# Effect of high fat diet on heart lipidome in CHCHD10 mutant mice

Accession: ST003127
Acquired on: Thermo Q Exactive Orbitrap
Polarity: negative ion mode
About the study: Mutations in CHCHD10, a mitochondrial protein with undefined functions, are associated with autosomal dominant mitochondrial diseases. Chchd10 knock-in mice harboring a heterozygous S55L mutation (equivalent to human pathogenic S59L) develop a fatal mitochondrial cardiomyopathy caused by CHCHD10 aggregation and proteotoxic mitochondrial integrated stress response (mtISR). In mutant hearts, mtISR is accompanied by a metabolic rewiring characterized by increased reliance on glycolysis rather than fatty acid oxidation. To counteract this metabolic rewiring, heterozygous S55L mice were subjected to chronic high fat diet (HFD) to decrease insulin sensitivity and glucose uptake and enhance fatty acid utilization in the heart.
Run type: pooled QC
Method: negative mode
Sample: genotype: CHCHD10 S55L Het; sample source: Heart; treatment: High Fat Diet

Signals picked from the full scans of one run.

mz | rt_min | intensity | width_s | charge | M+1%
1222.685 | 7.48 | 3.1e5 | 6 | - | -
569.319 | 7.48 | 4.7e5 | 9 | - | -
1175.686 | 7.49 | 4.2e5 | 3 | - | -
638.355 | 7.49 | 3.4e5 | 2 | - | -
1144.697 | 7.49 | 3.0e5 | 12 | - | -
283.264 | 7.49 | 2.9e5 | 6 | - | -
568.399 | 7.50 | 9.1e5 | 9 | - | -
1465.968 | 7.50 | 6.0e5 | 24 | - | -
713.284 | 7.51 | 3.1e5 | 12 | - | -
714.291 | 7.51 | 2.7e5 | 6 | - | -
1221.680 | 7.51 | 2.5e5 | 5 | - | -
612.388 | 7.51 | 2.4e5 | 6 | - | -
568.725 | 7.51 | 2.4e5 | 10 | - | -
508.358 | 7.51 | 1.5e5 | 6 | - | -
1190.641 | 7.51 | 1.6e5 | 2 | - | -
667.375 | 7.51 | 1.1e5 | 6 | - | -
236.105 | 7.51 | 8.9e4 | 4 | - | -
586.356 | 7.52 | 8.9e5 | 15 | 1 | 31
1176.696 | 7.52 | 3.8e5 | 13 | 1 | 45
568.711 | 7.52 | 2.2e5 | 3 | - | -
1205.703 | 7.52 | 2.1e5 | 9 | - | -
691.000 | 7.52 | 1.9e5 | 11 | - | -
682.339 | 7.53 | 5.9e5 | 15 | 1 | 54
698.320 | 7.53 | 5.9e5 | 15 | - | -
1083.695 | 7.53 | 3.3e5 | 12 | - | -
594.378 | 7.54 | 8.1e5 | 8 | 1 | 36
271.228 | 7.54 | 2.8e5 | 6 | - | -
688.321 | 7.55 | 3.3e5 | 10 | - | -
506.325 | 7.55 | 2.1e5 | 5 | - | -
1206.701 | 7.55 | 1.2e5 | 4 | - | -
709.441 | 7.55 | 1.1e5 | 7 | - | -
652.323 | 7.56 | 6.4e5 | 14 | - | -
766.307 | 7.56 | 2.2e5 | 10 | 1 | 57
628.317 | 7.56 | 1.5e5 | 6 | - | -
1084.694 | 7.56 | 1.3e5 | 2 | - | -
1211.683 | 7.56 | 1.2e5 | 5 | - | -
781.272 | 7.56 | 1.1e5 | 5 | - | -
704.337 | 7.57 | 8.1e5 | 12 | 1 | 38
626.320 | 7.57 | 4.4e5 | 8 | - | -
1227.699 | 7.57 | 4.0e5 | 9 | - | -
720.311 | 7.57 | 2.3e5 | 10 | - | -
750.328 | 7.57 | 1.7e5 | 9 | - | -
1295.686 | 7.57 | 1.1e5 | 4 | - | -
566.347 | 7.57 | 1.0e5 | 2 | - | -
1117.739 | 7.57 | 9.0e4 | 7 | - | -
689.324 | 7.59 | 1.3e5 | 8 | - | -
540.331 | 7.59 | 1.0e5 | 12 | - | -
755.296 | 7.59 | 1.0e5 | 4 | - | -
294.179 | 7.59 | 8.5e4 | 2 | - | -
647.349 | 7.60 | 5.0e5 | 9 | 1 | 34
772.323 | 7.60 | 1.8e5 | 8 | 1 | 47
329.047 | 7.60 | 1.4e5 | 6 | - | -
406.145 | 7.60 | 1.1e5 | 3 | - | -
705.310 | 7.60 | 1.0e5 | 5 | - | -
788.298 | 7.60 | 8.8e4 | 8 | - | -
738.274 | 7.60 | 8.3e4 | 6 | - | -
513.063 | 7.60 | 4.3e5 | 8 | 1 | 33
653.341 | 7.60 | 3.7e5 | 10 | - | -
387.035 | 7.60 | 1.1e5 | 5 | - | -
605.111 | 7.60 | 1.0e5 | 8 | 1 | 20
834.294 | 7.60 | 9.8e4 | 6 | - | -
1466.971 | 7.62 | 1.7e5 | 10 | - | -
564.331 | 7.62 | 1.6e5 | 9 | - | -
721.328 | 7.62 | 1.6e5 | 6 | 1 | 26
756.308 | 7.62 | 1.0e5 | 10 | - | -
620.104 | 7.63 | 5.9e5 | 6 | 1 | 39
593.085 | 7.63 | 2.2e5 | 7 | 1 | 31
346.056 | 7.63 | 8.4e4 | 9 | - | -
603.114 | 7.64 | 5.7e5 | 9 | 1 | 42
694.307 | 7.64 | 1.5e5 | 6 | 1 | 26
671.101 | 7.64 | 1.1e5 | 8 | - | -
654.345 | 7.64 | 1.1e5 | 8 | - | -
560.107 | 7.64 | 1.0e5 | 7 | - | -
450.299 | 7.65 | 4.6e5 | 10 | 1 | 30
576.332 | 7.66 | 1.2e5 | 7 | - | -
539.352 | 7.68 | 9.4e4 | 5 | - | -
324.262 | 7.68 | 8.3e4 | 6 | - | -
692.451 | 7.68 | 1.4e5 | 7 | 1 | 39
575.329 | 7.69 | 1.9e5 | 6 | - | -
602.348 | 7.70 | 4.6e5 | 10 | 1 | 37
577.326 | 7.70 | 9.8e4 | 6 | - | -
323.259 | 7.71 | 4.1e5 | 8 | - | -
1071.661 | 7.71 | 2.6e5 | 14 | 1 | 63
662.275 | 7.71 | 1.2e5 | 3 | - | -
1088.648 | 7.71 | 1.2e5 | 4 | - | -
606.256 | 7.71 | 1.1e5 | 5 | - | -
668.256 | 7.71 | 1.1e5 | 5 | - | -
1139.650 | 7.71 | 1.0e5 | 3 | - | -
617.288 | 7.73 | 2.5e5 | 16 | - | -
633.276 | 7.73 | 2.0e5 | 5 | - | -
699.335 | 7.73 | 1.6e5 | 7 | 1 | 72
540.264 | 7.73 | 1.5e5 | 4 | - | -
1101.648 | 7.73 | 9.1e4 | 4 | - | -
581.260 | 7.74 | 2.0e5 | 5 | - | -
601.271 | 7.74 | 1.7e5 | 11 | - | -
1507.971 | 7.74 | 1.1e5 | 4 | - | -
1498.860 | 7.74 | 1.1e5 | 9 | - | -
605.174 | 7.74 | 9.2e4 | 8 | - | -
984.150 | 7.74 | 9.0e4 | 8 | - | -
564.269 | 7.76 | 7.4e5 | 13 | - | -
